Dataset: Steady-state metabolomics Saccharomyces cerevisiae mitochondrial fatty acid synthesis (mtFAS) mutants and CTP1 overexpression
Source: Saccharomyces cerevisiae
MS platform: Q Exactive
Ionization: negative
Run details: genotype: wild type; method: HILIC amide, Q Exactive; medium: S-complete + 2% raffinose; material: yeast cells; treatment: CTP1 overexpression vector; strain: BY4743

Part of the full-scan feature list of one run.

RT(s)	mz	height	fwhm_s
669	106.041	1.6e6	3
669	132.050	1.6e6	7
669	110.073	1.3e6	3
669	95.025	3.6e6	14
669	301.065	3.5e6	9
669	253.987	2.8e6	9
670	345.014	4.2e6	12
670	132.024	2.5e6	2
670	289.997	2.0e6	8
670	70.030	1.6e6	15
671	321.985	6.9e6	8
671	143.976	2.1e6	12
671	111.020	2.1e6	12
671	132.025	6.3e6	3
671	72.009	5.8e6	18
671	440.177	4.5e6	13
671	321.049	1.9e6	15
671	110.073	1.4e6	17
672	320.987	3.8e6	8
672	322.982	1.3e6	7
672	128.040	9.1e6	5
672	134.035	6.1e6	20
672	287.049	3.8e6	8
672	85.030	2.2e6	19
673	133.028	3.1e6	19
673	130.088	8.9e6	51
673	133.038	3.0e6	16
673	104.037	1.5e6	3
673	105.039	1.5e6	16
674	106.041	4.9e6	1
674	175.042	2.2e6	3
674	303.023	1.6e6	8
675	173.009	1.4e6	12
675	231.956	2.1e6	18
675	85.030	1.9e6	11
678	177.040	2.1e6	17
678	386.025	1.7e6	12
678	366.048	4.4e6	20
678	330.055	1.8e6	13
679	274.961	7.6e6	16
679	373.061	2.1e6	13
679	387.023	1.5e6	12
680	383.114	2.8e6	13
680	157.026	5.2e6	16
681	106.041	2.5e6	1
681	388.149	2.0e6	10
681	365.051	6.9e6	29
681	175.042	3.6e6	16
681	176.034	1.6e6	15
683	132.026	6.1e6	5
683	361.138	2.7e6	11
683	128.040	4.3e6	9
683	411.165	2.6e6	10
684	389.133	5.4e6	12
684	432.139	3.2e6	9
684	403.149	2.9e6	12
684	113.036	8.6e6	5
684	299.101	4.3e6	12
685	367.046	2.6e6	29
686	302.101	4.5e6	11
686	243.083	2.6e6	11
687	132.026	4.2e6	2
688	113.036	6.0e6	6
689	106.041	3.1e6	1
689	389.035	3.8e6	9
689	132.026	3.8e6	3
690	128.040	3.8e6	3
690	114.056	1.8e6	22
690	346.029	3.7e6	9
691	106.041	3.3e6	1
691	426.991	1.7e6	8
692	360.045	1.7e6	8
692	317.039	2.5e6	9
692	253.987	4.4e6	2
692	303.024	2.4e6	7
693	102.056	8.4e6	7
693	110.073	2.8e6	1
693	93.046	5.2e6	2
693	325.056	1.9e6	7
694	128.040	4.0e6	11
694	118.051	3.5e6	4
694	421.941	1.5e6	8
694	110.073	2.9e6	1
694	383.985	1.9e6	8
694	339.071	1.5e6	9
694	154.068	1.5e6	2
695	93.046	6.9e6	1
695	130.088	5.8e6	3
695	137.036	5.8e6	10
695	110.073	3.7e6	2
695	136.052	3.3e6	9
696	93.046	6.7e6	2
696	113.036	4.2e6	2
696	98.025	2.9e6	29
696	155.060	2.6e6	16
696	131.083	1.5e6	13
696	403.007	1.3e6	14
696	251.097	2.1e6	14
697	247.034	2.0e6	6
697	169.986	6.0e6	13
